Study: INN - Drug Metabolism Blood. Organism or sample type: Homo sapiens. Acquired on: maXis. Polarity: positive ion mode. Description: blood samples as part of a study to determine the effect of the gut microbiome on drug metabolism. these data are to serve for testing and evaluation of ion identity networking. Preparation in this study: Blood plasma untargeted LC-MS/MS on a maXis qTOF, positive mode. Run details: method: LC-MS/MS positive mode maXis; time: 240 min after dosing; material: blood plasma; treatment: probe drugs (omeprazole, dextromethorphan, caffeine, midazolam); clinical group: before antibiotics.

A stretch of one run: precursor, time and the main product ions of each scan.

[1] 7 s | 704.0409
pic 310.9298 / 2
pic 599.1324 / 2
pic 622.0369 / 3
pic 627.1476 / 2
pic 643.4885 / 3
pic 643.7923 / 2
pic 643.9347 / 5
pic 644.0107 / 100
pic 645.0107 / 17
pic 646.0394 / 3

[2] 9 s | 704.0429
pic 220.9333 / 3
pic 430.9084 / 2
pic 478.8596 / 3
pic 494.4022 / 2
pic 643.8167 / 5
pic 643.9201 / 3
pic 644.0098 / 100
pic 645.0110 / 19
pic 646.0209 / 4

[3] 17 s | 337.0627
pic 132.0046 / 2
pic 138.0548 / 2
pic 146.0187 / 2
pic 175.0462 / 3
pic 178.0117 / 2
pic 189.0654 / 1
pic 190.0123 / 1
pic 203.0779 / 5
pic 204.0250 / 13
pic 217.0571 / 1
pic 221.0863 / 2
pic 233.0511 / 2
pic 235.0686 / 1
pic 247.0679 / 3
pic 248.0786 / 1
pic 249.0795 / 1
pic 257.0787 / 1
pic 261.0470 / 2
pic 277.0432 / 1
pic 279.0565 / 12
pic 319.0536 / 1
pic 337.0625 / 100

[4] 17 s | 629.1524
pic 279.0603 / 2
pic 315.0811 / 13
pic 337.0626 / 100
pic 338.0665 / 12
pic 339.0650 / 2
pic 629.1523 / 7

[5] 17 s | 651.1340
pic 269.0475 / 3
pic 315.0800 / 100
pic 316.0857 / 11
pic 359.0442 / 65
pic 360.0459 / 9
pic 651.1339 / 22

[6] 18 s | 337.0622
pic 132.0041 / 3
pic 138.0522 / 2
pic 146.0192 / 3
pic 158.0184 / 1
pic 160.0347 / 1
pic 178.0102 / 1
pic 189.0630 / 1
pic 203.0763 / 6
pic 204.0249 / 12
pic 206.8580 / 1
pic 217.0574 / 2
pic 221.0466 / 1
pic 221.0896 / 2
pic 233.0501 / 3
pic 235.0642 / 1
pic 247.0662 / 4
pic 261.0463 / 1
pic 278.0490 / 1
pic 279.0580 / 9
pic 280.0576 / 2
pic 293.0707 / 1
pic 337.0629 / 100

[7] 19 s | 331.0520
pic 80.0484 / 2
pic 150.0587 / 2
pic 155.0477 / 2
pic 157.0252 / 2
pic 175.0148 / 2
pic 182.0349 / 2
pic 183.0433 / 4
pic 197.0602 / 3
pic 199.0729 / 2
pic 200.0212 / 2
pic 225.0555 / 10
pic 243.0641 / 9
pic 244.0726 / 3
pic 251.0399 / 3
pic 261.0793 / 8
pic 269.0454 / 10
pic 279.0893 / 2
pic 287.0561 / 19
pic 289.0305 / 3
pic 305.0657 / 7
pic 306.0678 / 6
pic 331.0533 / 100

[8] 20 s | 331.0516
pic 123.0920 / 6
pic 137.9926 / 3
pic 155.0515 / 3
pic 183.0433 / 3
pic 188.0686 / 3
pic 197.0253 / 4
pic 198.0099 / 4
pic 207.0472 / 4
pic 216.0470 / 3
pic 219.9264 / 3
pic 225.0558 / 13
pic 243.0681 / 3
pic 251.0307 / 3
pic 261.0747 / 15
pic 263.0337 / 4
pic 269.0504 / 5
pic 270.0389 / 4
pic 287.0569 / 21
pic 305.0685 / 13
pic 306.0710 / 6
pic 329.1931 / 3
pic 331.0525 / 100

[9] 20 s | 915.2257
pic 269.0434 / 3
pic 287.0547 / 6
pic 293.0963 / 10
pic 315.0816 / 9
pic 331.0512 / 100
pic 332.0556 / 8
pic 333.0541 / 7
pic 337.0628 / 19
pic 349.0559 / 6
pic 623.1378 / 93
pic 624.1392 / 19
pic 625.1405 / 5
pic 629.1582 / 11
pic 645.1251 / 3

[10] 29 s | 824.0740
pic 203.0557 / 36
pic 315.0823 / 40
pic 428.9945 / 5
pic 431.0980 / 5
pic 516.9568 / 5
pic 517.3035 / 6
pic 540.9702 / 4
pic 600.0075 / 9
pic 617.4807 / 7
pic 629.0013 / 6
pic 640.4584 / 5
pic 644.0105 / 100
pic 644.1075 / 7
pic 645.0123 / 8
pic 645.0560 / 10
pic 645.9969 / 4
pic 656.4596 / 5
pic 659.9845 / 5
pic 720.9993 / 9
pic 724.9032 / 6
pic 751.0318 / 4
pic 821.9527 / 7

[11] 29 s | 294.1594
pic 88.0386 / 2
pic 114.0550 / 4
pic 132.0657 / 34
pic 133.0687 / 3
pic 160.0608 / 100
pic 161.0643 / 8
pic 247.0933 / 3
pic 258.1372 / 2
pic 276.1494 / 3

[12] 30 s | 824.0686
pic 159.0067 / 7
pic 182.8908 / 7
pic 201.0718 / 9
pic 203.0534 / 16
pic 314.9057 / 9
pic 315.0949 / 7
pic 316.0868 / 7
pic 371.0338 / 6
pic 404.9406 / 5
pic 516.9786 / 6
pic 603.0507 / 6
pic 608.0579 / 5
pic 622.0333 / 5
pic 630.8740 / 7
pic 639.8860 / 8
pic 644.0149 / 100
pic 645.0115 / 29
pic 646.7754 / 8
pic 668.1415 / 5
pic 682.6942 / 5
pic 698.0110 / 7
pic 750.4203 / 8

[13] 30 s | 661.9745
pic 204.0601 / 7
pic 315.0764 / 46
pic 316.0830 / 6
pic 316.9468 / 11
pic 344.0103 / 9
pic 353.0483 / 9
pic 368.9969 / 11
pic 471.0118 / 5
pic 475.9877 / 10
pic 504.9356 / 11
pic 512.9481 / 11
pic 532.2368 / 9
pic 540.9390 / 4
pic 547.0427 / 7
pic 553.0781 / 12
pic 578.0143 / 5
pic 622.0270 / 100
pic 624.0100 / 5
pic 658.8846 / 8
pic 659.9769 / 34

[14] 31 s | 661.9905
pic 132.9870 / 7
pic 203.0534 / 8
pic 219.0463 / 9
pic 274.9357 / 6
pic 276.1471 / 10
pic 315.0840 / 55
pic 322.1098 / 7
pic 338.0673 / 5
pic 355.8084 / 6
pic 375.0153 / 6
pic 477.9907 / 13
pic 532.9218 / 7
pic 540.8367 / 8
pic 566.9583 / 9
pic 571.0024 / 7
pic 599.0656 / 7
pic 618.0020 / 8
pic 622.0328 / 100
pic 633.0120 / 6
pic 659.9829 / 62
pic 660.0585 / 6
pic 661.9980 / 14

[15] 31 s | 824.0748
pic 169.0560 / 7
pic 191.0423 / 8
pic 203.0567 / 29
pic 205.0550 / 9
pic 215.8562 / 7
pic 315.0758 / 21
pic 338.0511 / 8
pic 419.0785 / 11
pic 528.8950 / 11
pic 532.9061 / 9
pic 540.0061 / 11
pic 551.0709 / 9
pic 569.0400 / 10
pic 571.1069 / 10
pic 603.5048 / 8
pic 644.0115 / 100
pic 644.1633 / 8
pic 645.0002 / 20
pic 727.0189 / 10
pic 781.9281 / 8
pic 786.9732 / 9
pic 806.4361 / 9

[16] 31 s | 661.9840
pic 203.0551 / 13
pic 218.9454 / 12
pic 239.1009 / 13
pic 267.9423 / 10
pic 281.0130 / 11
pic 315.0802 / 52
pic 316.0676 / 10
pic 316.0865 / 12
pic 350.8076 / 10
pic 368.9616 / 10
pic 375.0329 / 20
pic 440.9444 / 13
pic 480.8925 / 12
pic 494.9893 / 11
pic 498.8704 / 15
pic 518.4580 / 11
pic 529.8113 / 11
pic 563.1219 / 10
pic 568.9144 / 12
pic 603.0945 / 10
pic 622.0280 / 100
pic 659.9865 / 61

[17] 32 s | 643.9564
pic 80.9491 / 34
pic 203.0539 / 28
pic 208.0718 / 39
pic 282.9985 / 22
pic 293.0969 / 23
pic 353.0270 / 100
pic 363.9903 / 23
pic 369.0008 / 34
pic 375.9673 / 26
pic 466.9464 / 32
pic 472.9714 / 22
pic 484.9665 / 20
pic 500.9289 / 20
pic 500.9543 / 22
pic 520.7780 / 33
pic 526.9525 / 27
pic 538.0323 / 20
pic 570.7892 / 33
pic 582.7959 / 35

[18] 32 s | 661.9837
pic 138.0509 / 10
pic 223.9455 / 5
pic 240.9081 / 8
pic 315.0870 / 16
pic 316.0883 / 6
pic 336.9656 / 5
pic 347.0187 / 6
pic 381.0204 / 7
pic 384.9593 / 11
pic 450.9543 / 5
pic 484.7630 / 7
pic 494.9749 / 12
pic 500.9745 / 9
pic 516.9377 / 7
pic 528.0519 / 8
pic 543.9068 / 9
pic 544.9246 / 7
pic 546.9198 / 9
pic 590.8945 / 5
pic 622.0236 / 100
pic 644.9705 / 7
pic 659.9886 / 49

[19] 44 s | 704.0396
pic 287.0527 / 3
pic 369.0012 / 4
pic 384.0283 / 4
pic 412.9680 / 4
pic 559.2044 / 2
pic 602.8068 / 4
pic 604.7177 / 5
pic 613.0702 / 5
pic 630.5355 / 3
pic 635.3017 / 4
pic 644.0107 / 100
pic 645.0084 / 21
pic 647.0677 / 4
pic 662.0222 / 3
pic 686.7741 / 3

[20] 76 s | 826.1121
pic 146.0615 / 14
pic 170.0547 / 6
pic 188.0631 / 7
pic 189.0704 / 6
pic 205.0937 / 26
pic 206.1078 / 7
pic 208.9726 / 5
pic 399.4561 / 4
pic 425.1149 / 5
pic 477.9883 / 5
pic 506.9998 / 5
pic 621.8876 / 5
pic 622.0315 / 100
pic 623.0344 / 9
pic 624.0266 / 5
pic 644.0046 / 15
pic 644.8710 / 5
pic 672.5012 / 4
pic 732.7689 / 5
pic 736.9433 / 4
pic 746.9579 / 5
pic 763.7938 / 5

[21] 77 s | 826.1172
pic 146.0593 / 5
pic 188.0787 / 5
pic 203.0520 / 3
pic 205.0989 / 15
pic 213.9501 / 3
pic 226.9636 / 5
pic 249.0542 / 3
pic 317.0447 / 4
pic 465.1020 / 4
pic 479.0001 / 2
pic 519.6826 / 3
pic 558.0178 / 3
pic 582.0502 / 4
pic 615.9557 / 2
pic 621.2357 / 3
pic 621.8526 / 3
pic 622.0269 / 100
pic 623.0320 / 13
pic 644.0154 / 10
pic 656.8376 / 3
pic 750.9490 / 3
pic 758.0862 / 3

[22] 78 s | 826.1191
pic 132.9880 / 2
pic 164.9258 / 3
pic 188.0693 / 17
pic 205.0963 / 42
pic 206.0832 / 3
pic 209.1041 / 2
pic 249.9726 / 3
pic 447.0201 / 3
pic 477.9696 / 4
pic 541.0352 / 3
pic 621.9745 / 9
pic 622.0270 / 100
pic 622.2623 / 3
pic 623.0302 / 17
pic 624.0071 / 4
pic 635.8808 / 3
pic 635.9299 / 3
pic 644.0191 / 11
pic 655.9722 / 3
pic 681.9961 / 3
pic 708.9944 / 3
pic 780.9310 / 3

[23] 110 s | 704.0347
pic 84.0817 / 4
pic 86.0987 / 2
pic 86.9059 / 3
pic 175.0383 / 8
pic 344.9549 / 2
pic 402.0333 / 3
pic 413.2401 / 2
pic 420.9030 / 2
pic 432.9977 / 3
pic 564.8487 / 2
pic 574.7369 / 4
pic 644.0118 / 100
pic 645.0120 / 12
pic 646.0150 / 12

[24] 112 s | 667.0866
pic 193.0016 / 16
pic 228.9048 / 3
pic 317.2142 / 5
pic 380.8958 / 3
pic 489.1441 / 6
pic 494.6681 / 4
pic 496.9928 / 4
pic 528.8406 / 7
pic 540.0090 / 9
pic 555.9932 / 3
pic 602.8717 / 6
pic 621.1102 / 4
pic 621.6058 / 2
pic 622.0276 / 100
pic 622.1566 / 7
pic 622.9885 / 13
pic 623.0292 / 21
pic 624.0524 / 3
pic 624.0901 / 4
pic 627.3118 / 3
pic 641.8961 / 5

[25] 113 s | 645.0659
pic 356.3706 / 33
pic 459.3476 / 87
pic 461.8840 / 52
pic 507.0911 / 73
pic 518.2139 / 73
pic 576.8917 / 100
pic 580.9847 / 77
pic 632.7808 / 58

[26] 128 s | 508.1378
pic 125.0356 / 8
pic 141.0734 / 5
pic 151.0985 / 35
pic 152.0871 / 3
pic 166.0346 / 3
pic 168.0818 / 9
pic 168.1011 / 12
pic 175.0292 / 6
pic 198.0602 / 100
pic 199.0660 / 8
pic 200.0547 / 7
pic 268.9760 / 4
pic 298.9717 / 16
pic 310.8098 / 5
pic 311.0973 / 10
pic 331.1360 / 4
pic 367.8066 / 9
pic 374.9503 / 7
pic 377.0512 / 4
pic 404.8686 / 3
pic 426.1044 / 8
pic 468.0049 / 4

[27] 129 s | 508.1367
pic 136.0730 / 6
pic 151.1007 / 31
pic 166.0834 / 7
pic 169.1394 / 9
pic 180.0476 / 12
pic 197.9858 / 6
pic 198.0589 / 100
pic 199.0559 / 10
pic 201.0582 / 7
pic 238.0859 / 8
pic 254.0764 / 11
pic 259.0942 / 6
pic 261.9753 / 5
pic 295.1041 / 7
pic 347.9025 / 7
pic 347.9705 / 6
pic 382.1052 / 6
pic 433.9918 / 6
pic 452.9669 / 6
pic 468.9152 / 7
pic 478.0297 / 6
pic 508.1418 / 18

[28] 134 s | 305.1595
pic 90.9622 / 8
pic 132.1044 / 7
pic 203.0033 / 7
pic 220.0625 / 8
pic 240.8433 / 4
pic 272.0042 / 8
pic 286.8700 / 5
pic 297.0686 / 7
pic 305.1594 / 100

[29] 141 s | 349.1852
pic 147.0842 / 6
pic 195.1227 / 4
pic 202.8953 / 9
pic 236.8703 / 7
pic 278.9829 / 12
pic 288.0929 / 9
pic 291.1729 / 4
pic 308.9822 / 7
pic 312.9334 / 6
pic 347.1330 / 9
pic 347.1902 / 6
pic 347.2834 / 6
pic 349.1857 / 100

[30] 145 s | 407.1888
pic 272.9420 / 8
pic 274.9535 / 10
pic 303.3264 / 6
pic 349.1973 / 18
pic 362.9250 / 9
pic 384.8954 / 4
pic 399.2120 / 9
pic 407.1875 / 100

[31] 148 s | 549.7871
pic 110.0711 / 28
pic 110.0919 / 5
pic 159.0929 / 6
pic 175.1222 / 8
pic 217.1024 / 5
pic 219.1346 / 5
pic 271.1051 / 5
pic 271.1788 / 7
pic 288.1349 / 5
pic 296.1505 / 8
pic 300.1757 / 5
pic 315.0094 / 6
pic 324.1468 / 20
pic 329.1585 / 6
pic 371.0674 / 5
pic 405.3203 / 4
pic 422.0136 / 5
pic 470.2450 / 7
pic 481.8795 / 5
pic 527.2788 / 5
pic 540.7764 / 5
pic 549.7848 / 100

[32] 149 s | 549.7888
pic 110.0714 / 13
pic 112.0895 / 9
pic 113.0883 / 7
pic 158.0867 / 8
pic 169.0791 / 5
pic 170.0940 / 5
pic 195.0849 / 5
pic 199.0904 / 6
pic 207.2540 / 5
pic 233.7468 / 7
pic 246.1335 / 5
pic 271.1796 / 5
pic 279.1226 / 5
pic 296.1477 / 11
pic 314.0987 / 8
pic 316.1450 / 6
pic 324.1617 / 6
pic 391.1158 / 5
pic 488.3024 / 6
pic 489.6927 / 6
pic 548.0462 / 5
pic 549.7919 / 100

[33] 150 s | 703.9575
pic 80.9477 / 5
pic 121.0270 / 6
pic 138.0611 / 5
pic 179.0362 / 7
pic 201.1201 / 10
pic 212.1056 / 5
pic 227.9158 / 4
pic 285.1294 / 5
pic 322.0647 / 4
pic 327.7754 / 5
pic 356.2789 / 5
pic 500.9619 / 4
pic 509.2704 / 4
pic 524.2581 / 5
pic 531.2919 / 5
pic 565.9174 / 5
pic 580.8408 / 6
pic 602.0250 / 4
pic 607.6620 / 4
pic 608.0007 / 6
pic 644.0131 / 100
pic 645.0221 / 21

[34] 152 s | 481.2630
pic 86.0961 / 5
pic 214.9198 / 4
pic 216.1301 / 10
pic 254.1446 / 6
pic 276.9729 / 6
pic 290.9999 / 7
pic 294.9646 / 6
pic 298.9602 / 3
pic 302.1031 / 5
pic 370.9291 / 3
pic 373.9865 / 4
pic 380.9373 / 4
pic 384.9556 / 6
pic 384.9971 / 3
pic 398.9580 / 4
pic 437.4554 / 6
pic 437.9706 / 4
pic 442.9931 / 6
pic 470.2466 / 5
pic 475.1208 / 3
pic 479.1823 / 6
pic 481.2654 / 100

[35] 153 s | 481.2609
pic 132.0996 / 15
pic 140.9028 / 5
pic 159.0848 / 9
pic 167.0361 / 9
pic 249.0736 / 5
pic 270.9221 / 8
pic 307.9425 / 8
pic 309.1885 / 18
pic 340.9333 / 8
pic 362.9097 / 7
pic 366.9878 / 8
pic 390.8846 / 7
pic 419.0837 / 8
pic 420.5141 / 9
pic 422.9352 / 8
pic 436.8782 / 9
pic 449.7666 / 8
pic 458.7921 / 9
pic 464.1721 / 10
pic 477.7154 / 6
pic 481.2612 / 100

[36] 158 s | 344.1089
pic 99.9361 / 8
pic 147.0540 / 9
pic 149.0722 / 11
pic 152.0697 / 10
pic 157.0434 / 8
pic 164.0706 / 8
pic 198.0618 / 15
pic 225.0294 / 9
pic 233.1792 / 9
pic 235.0742 / 9
pic 255.0541 / 7
pic 262.0429 / 10
pic 266.0948 / 11
pic 268.1106 / 6
pic 269.0961 / 8
pic 294.0904 / 8
pic 300.8972 / 7
pic 319.1018 / 9
pic 326.1049 / 5
pic 329.0970 / 10
pic 344.1068 / 100

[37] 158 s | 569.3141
pic 134.9987 / 13
pic 234.8576 / 10
pic 264.9169 / 5
pic 325.9856 / 8
pic 350.8344 / 8
pic 351.0049 / 10
pic 395.1513 / 11
pic 418.8028 / 9
pic 454.8211 / 8
pic 498.0200 / 9
pic 502.0114 / 8
pic 508.8740 / 6
pic 516.8025 / 7
pic 547.3313 / 9
pic 566.4138 / 12
pic 567.2237 / 6
pic 567.3075 / 9
pic 569.3157 / 100

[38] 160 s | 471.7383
pic 85.8840 / 13
pic 86.0954 / 89
pic 100.9494 / 13
pic 130.0497 / 12
pic 132.1004 / 100
pic 152.0882 / 12
pic 173.1293 / 13
pic 174.1328 / 12
pic 201.1281 / 19
pic 245.1902 / 30
pic 288.1038 / 18
pic 324.1335 / 16
pic 325.1432 / 15
pic 340.6605 / 12
pic 349.1640 / 12
pic 349.6507 / 44
pic 383.1946 / 25
pic 387.7940 / 12
pic 397.1772 / 12
pic 406.1859 / 20
pic 407.2030 / 13
pic 453.1807 / 25

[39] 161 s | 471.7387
pic 86.0964 / 100
pic 87.1006 / 11
pic 130.0647 / 7
pic 132.1019 / 34
pic 133.1041 / 11
pic 183.0931 / 11
pic 187.1561 / 7
pic 205.0340 / 7
pic 245.1883 / 11
pic 293.8605 / 7
pic 296.1540 / 16
pic 297.1156 / 13
pic 320.1682 / 7
pic 324.1445 / 15
pic 341.1392 / 15
pic 349.1566 / 13
pic 349.6519 / 23
pic 396.2418 / 8
pic 435.1808 / 11
pic 453.1727 / 8
pic 453.3424 / 10
pic 462.7297 / 23

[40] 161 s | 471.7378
pic 86.0967 / 100
pic 87.1041 / 24
pic 132.1020 / 79
pic 133.1072 / 12
pic 165.0786 / 13
pic 232.9167 / 10
pic 245.1826 / 14
pic 251.1259 / 10
pic 269.9673 / 11
pic 283.2246 / 12
pic 324.1542 / 27
pic 328.1387 / 10
pic 339.1381 / 12
pic 341.1385 / 12
pic 357.0005 / 12
pic 372.9085 / 11
pic 386.9827 / 11
pic 392.0698 / 14
pic 393.0319 / 10
pic 397.1824 / 17
pic 398.1834 / 14
pic 453.3518 / 10

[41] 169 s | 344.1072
pic 105.0717 / 4
pic 149.0683 / 3
pic 151.0998 / 23
pic 152.1100 / 4
pic 166.0820 / 3
pic 179.0271 / 10
pic 180.0508 / 4
pic 181.0492 / 9
pic 198.0610 / 19
pic 220.0100 / 3
pic 235.9636 / 4
pic 252.0924 / 4
pic 256.0717 / 4
pic 268.1051 / 4
pic 269.1288 / 4
pic 271.1089 / 4
pic 286.9404 / 4
pic 298.8936 / 4
pic 311.1342 / 10
pic 312.1381 / 5
pic 314.0637 / 4
pic 344.1069 / 100

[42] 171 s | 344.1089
pic 80.9469 / 4
pic 151.0998 / 6
pic 163.0364 / 4
pic 168.1025 / 5
pic 179.0265 / 13
pic 180.0524 / 6
pic 181.0592 / 7
pic 198.0564 / 9
pic 202.0155 / 4
pic 211.1085 / 8
pic 247.0611 / 7
pic 250.9680 / 6
pic 253.0942 / 6
pic 300.0761 / 6
pic 302.0070 / 7
pic 329.0847 / 8
pic 344.1072 / 100

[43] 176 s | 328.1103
pic 134.9252 / 5
pic 135.0027 / 8
pic 136.0745 / 5
pic 140.9989 / 5
pic 148.0835 / 6
pic 150.0934 / 3
pic 151.0997 / 3
pic 166.0368 / 8
pic 182.0638 / 7
pic 193.0488 / 8
pic 225.0892 / 3
pic 242.1132 / 4
pic 244.9838 / 4
pic 252.1159 / 3
pic 255.1118 / 7
pic 269.1311 / 4
pic 269.1807 / 5
pic 280.1138 / 9
pic 295.1347 / 5
pic 298.9427 / 5
pic 313.0823 / 5
pic 328.1126 / 100

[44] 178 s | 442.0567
pic 151.0979 / 8
pic 181.0427 / 7
pic 182.0632 / 100
pic 183.0611 / 10
pic 184.0598 / 10
pic 202.9972 / 8
pic 209.0799 / 8
pic 228.9735 / 7
pic 233.0766 / 21
pic 249.1074 / 8
pic 254.1315 / 7
pic 278.9516 / 7
pic 282.1233 / 11
pic 352.1865 / 12
pic 357.7896 / 7
pic 362.0936 / 27
pic 366.9366 / 5
pic 377.9422 / 13
pic 379.0349 / 7
pic 407.1274 / 10
pic 423.0282 / 9

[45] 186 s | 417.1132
pic 141.0207 / 3
pic 156.0130 / 5
pic 223.0949 / 2
pic 228.0334 / 66
pic 229.0367 / 16
pic 246.0436 / 100
pic 247.0476 / 9
pic 248.0464 / 3
pic 264.0552 / 58
pic 276.0317 / 2
pic 282.0642 / 2
pic 324.0530 / 2
pic 375.9995 / 3
pic 378.6693 / 3
pic 417.1136 / 83

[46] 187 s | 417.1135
pic 100.8920 / 4
pic 174.0222 / 3
pic 182.0298 / 3
pic 216.0342 / 4
pic 223.0976 / 4
pic 227.9936 / 4
pic 228.0348 / 77
pic 229.0411 / 10
pic 231.0536 / 4
pic 246.0442 / 100
pic 248.0456 / 4
pic 250.0411 / 5
pic 251.1067 / 5
pic 264.0056 / 3
pic 264.0544 / 58
pic 265.0587 / 14
pic 339.1165 / 4
pic 340.1211 / 4
pic 357.1226 / 3
pic 377.0004 / 4
pic 392.6539 / 5
pic 417.1122 / 64

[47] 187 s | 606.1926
pic 131.0648 / 6
pic 199.0610 / 5
pic 228.0334 / 15
pic 240.7892 / 4
pic 246.0376 / 4
pic 246.0648 / 8
pic 247.0453 / 6
pic 264.0582 / 19
pic 318.0569 / 4
pic 352.1559 / 5
pic 357.0645 / 6
pic 394.9564 / 5
pic 417.1158 / 100
pic 418.1184 / 20
pic 419.1102 / 7
pic 434.0257 / 4
pic 479.2043 / 6
pic 501.0658 / 4
pic 501.2422 / 4
pic 545.2058 / 4
pic 557.2362 / 4
pic 577.1981 / 4

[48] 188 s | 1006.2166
pic 133.0853 / 10
pic 135.0041 / 10
pic 143.0886 / 9
pic 159.0933 / 19
pic 175.0347 / 10
pic 266.1548 / 10
pic 387.2339 / 9
pic 576.9777 / 9
pic 607.7594 / 10
pic 629.3620 / 10
pic 644.0076 / 100
pic 644.9993 / 12
pic 646.0095 / 10
pic 724.4390 / 13
pic 738.0605 / 11
pic 777.3257 / 12
pic 848.4683 / 11
pic 871.0227 / 20
pic 874.8433 / 9
pic 889.2667 / 10
pic 958.7379 / 9
pic 1003.6390 / 18

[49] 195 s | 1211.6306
pic 120.0806 / 35
pic 284.1237 / 33
pic 302.2051 / 31
pic 656.8383 / 36
pic 684.6105 / 40
pic 685.1109 / 36
pic 713.3845 / 41
pic 731.1412 / 33
pic 1131.3081 / 33
pic 1135.5004 / 35
pic 1158.4729 / 34
pic 1176.7020 / 33
pic 1180.8131 / 34
pic 1188.8291 / 33
pic 1207.1155 / 31
pic 1208.3435 / 33
pic 1208.5164 / 31
pic 1208.5973 / 30
pic 1208.8876 / 36
pic 1209.1113 / 32
pic 1209.4175 / 100
pic 1209.5785 / 30

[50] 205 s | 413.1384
pic 114.0639 / 9
pic 142.9400 / 100
pic 159.1133 / 10
pic 161.0945 / 9
pic 171.0196 / 8
pic 187.1464 / 7
pic 204.1443 / 10
pic 214.1715 / 11
pic 214.9126 / 8
pic 228.1572 / 10
pic 244.2099 / 7
pic 253.1914 / 8
pic 285.2117 / 12
pic 312.9068 / 9
pic 329.9361 / 11
pic 337.2440 / 10
pic 339.2471 / 11
pic 351.1735 / 11
pic 355.0443 / 11
pic 393.3173 / 11
pic 394.2949 / 11
pic 411.2954 / 7

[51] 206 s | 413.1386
pic 132.9864 / 7
pic 142.9390 / 100
pic 144.9316 / 8
pic 163.1492 / 6
pic 197.1329 / 8
pic 215.1827 / 6
pic 217.0718 / 6
pic 241.1963 / 5
pic 253.2169 / 11
pic 254.1993 / 6
pic 261.1171 / 7
pic 261.1543 / 5
pic 271.1372 / 7
pic 302.9732 / 7
pic 321.2476 / 5
pic 324.2212 / 9
pic 337.2403 / 9
pic 337.2720 / 6
pic 342.9987 / 7
pic 370.9041 / 6
pic 389.2354 / 7
pic 413.1372 / 10

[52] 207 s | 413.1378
pic 142.9383 / 100
pic 144.9345 / 11
pic 160.9501 / 12
pic 171.1179 / 8
pic 174.1386 / 6
pic 183.9179 / 23
pic 205.1262 / 12
pic 210.1260 / 8
pic 238.9201 / 6
pic 277.1329 / 7
pic 295.2081 / 6
pic 307.0525 / 7
pic 313.2132 / 11
pic 323.2138 / 6
pic 334.9661 / 7
pic 337.2607 / 7
pic 338.2572 / 12
pic 377.1522 / 7
pic 380.9904 / 8
pic 392.9750 / 6
pic 408.7621 / 7
pic 413.1372 / 8

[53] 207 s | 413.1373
pic 131.0861 / 7
pic 142.9375 / 100
pic 158.0811 / 6
pic 159.0236 / 6
pic 160.9506 / 9
pic 171.1146 / 6
pic 216.9234 / 7
pic 220.9376 / 8
pic 227.0602 / 6
pic 242.1952 / 6
pic 243.0604 / 6
pic 253.1723 / 6
pic 264.1557 / 15
pic 271.1977 / 7
pic 277.0356 / 7
pic 298.9721 / 7
pic 299.1423 / 6
pic 335.0405 / 6
pic 353.0920 / 6
pic 371.6585 / 6
pic 396.3071 / 7
pic 413.1394 / 18

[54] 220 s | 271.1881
pic 91.0393 / 4
pic 135.0002 / 5
pic 241.8888 / 4
pic 245.1203 / 6
pic 246.9853 / 5
pic 255.1392 / 11
pic 271.1869 / 100

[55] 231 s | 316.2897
pic 87.0275 / 55
pic 170.0586 / 73
pic 185.0931 / 95
pic 193.0978 / 76
pic 196.9465 / 49
pic 217.0296 / 64
pic 231.2576 / 64
pic 256.2656 / 100
pic 262.2224 / 53
pic 263.2007 / 47
pic 280.2354 / 47
pic 292.1045 / 64
pic 292.8932 / 33
pic 300.8735 / 73

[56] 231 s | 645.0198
pic 89.0593 / 100
pic 199.1273 / 35
pic 217.0092 / 31
pic 284.9744 / 53
pic 326.7707 / 32
pic 441.1249 / 32
pic 452.9225 / 31
pic 453.0054 / 32
pic 471.2905 / 44
pic 473.3279 / 42
pic 478.8899 / 34
pic 492.7431 / 53
pic 511.9926 / 29
pic 523.9605 / 44
pic 526.3528 / 32
pic 529.0230 / 34
pic 550.9739 / 32
pic 555.1025 / 35
pic 574.1422 / 39
pic 604.0383 / 35
pic 611.2196 / 54
pic 630.2288 / 36

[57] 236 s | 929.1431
pic 160.0911 / 9
pic 205.0984 / 12
pic 226.9553 / 11
pic 230.1403 / 14
pic 308.1291 / 74
pic 309.1289 / 25
pic 326.1385 / 14
pic 349.0728 / 12
pic 393.2112 / 9
pic 486.2939 / 9
pic 589.3008 / 9
pic 634.8662 / 14
pic 637.8560 / 10
pic 644.0093 / 100
pic 645.0137 / 14
pic 693.0671 / 10
pic 755.5704 / 9
pic 773.5960 / 9
pic 790.6030 / 10
pic 850.0170 / 10
pic 888.0912 / 11
pic 913.9468 / 13

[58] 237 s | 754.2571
pic 142.0918 / 18
pic 169.0656 / 12
pic 173.0855 / 17
pic 184.1135 / 15
pic 212.8829 / 12
pic 285.1211 / 11
pic 286.1340 / 23
pic 299.0815 / 17
pic 299.1398 / 100
pic 300.1425 / 43
pic 384.8684 / 13
pic 400.8864 / 16
pic 450.1179 / 34
pic 542.1887 / 11
pic 584.2595 / 70
pic 584.4160 / 11
pic 585.2674 / 36
pic 586.2606 / 20
pic 662.1830 / 15
pic 687.9504 / 12
pic 736.2559 / 12
pic 754.2643 / 19

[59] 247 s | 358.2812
pic 99.0446 / 52
pic 119.0913 / 48
pic 133.0871 / 63
pic 149.1351 / 51
pic 150.1286 / 55
pic 158.9611 / 52
pic 159.1133 / 49
pic 161.1288 / 42
pic 175.1093 / 40
pic 177.1682 / 58
pic 202.1625 / 55
pic 203.1771 / 46
pic 215.1746 / 40
pic 221.1641 / 51
pic 229.1631 / 52
pic 229.1953 / 55
pic 243.2170 / 52
pic 247.1604 / 70
pic 289.2229 / 69
pic 318.1806 / 67
pic 340.2366 / 48
pic 358.2833 / 100

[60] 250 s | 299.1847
pic 180.9127 / 5
pic 200.0982 / 4
pic 210.9486 / 7
pic 253.1729 / 14
pic 254.1978 / 7
pic 260.9968 / 6
pic 274.9133 / 4
pic 279.0620 / 6
pic 279.2285 / 6
pic 299.1846 / 100

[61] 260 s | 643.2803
pic 124.0826 / 52
pic 132.9821 / 31
pic 283.0160 / 27
pic 362.8945 / 27
pic 393.7890 / 69
pic 402.2645 / 36
pic 428.8221 / 29
pic 483.2228 / 34
pic 498.7009 / 29
pic 518.4259 / 47
pic 543.4686 / 49
pic 556.0010 / 29
pic 567.6979 / 29
pic 569.2586 / 47
pic 583.0876 / 33
pic 602.4903 / 42
pic 621.2587 / 32
pic 626.2771 / 26
pic 641.3241 / 38
pic 641.3716 / 20
pic 643.2852 / 100

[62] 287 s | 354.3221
pic 77.0060 / 20
pic 97.0940 / 13
pic 99.0855 / 15
pic 107.9685 / 7
pic 109.1001 / 10
pic 113.0791 / 13
pic 121.0679 / 13
pic 127.1471 / 22
pic 154.9517 / 7
pic 185.0124 / 12
pic 193.0334 / 7
pic 193.0825 / 10
pic 205.1582 / 7
pic 213.0110 / 9
pic 222.1322 / 9
pic 241.2021 / 7
pic 260.1091 / 8
pic 301.2496 / 12
pic 313.2958 / 44
pic 331.3066 / 100
pic 350.3072 / 17
pic 354.3208 / 19

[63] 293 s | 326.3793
pic 112.1208 / 10
pic 161.1267 / 7
pic 174.9900 / 10
pic 181.1573 / 8
pic 182.0278 / 12
pic 194.8678 / 8
pic 197.0807 / 7
pic 205.0911 / 6
pic 218.0916 / 10
pic 245.8801 / 14
pic 249.2471 / 9
pic 261.8941 / 14
pic 262.8931 / 14
pic 326.3830 / 100
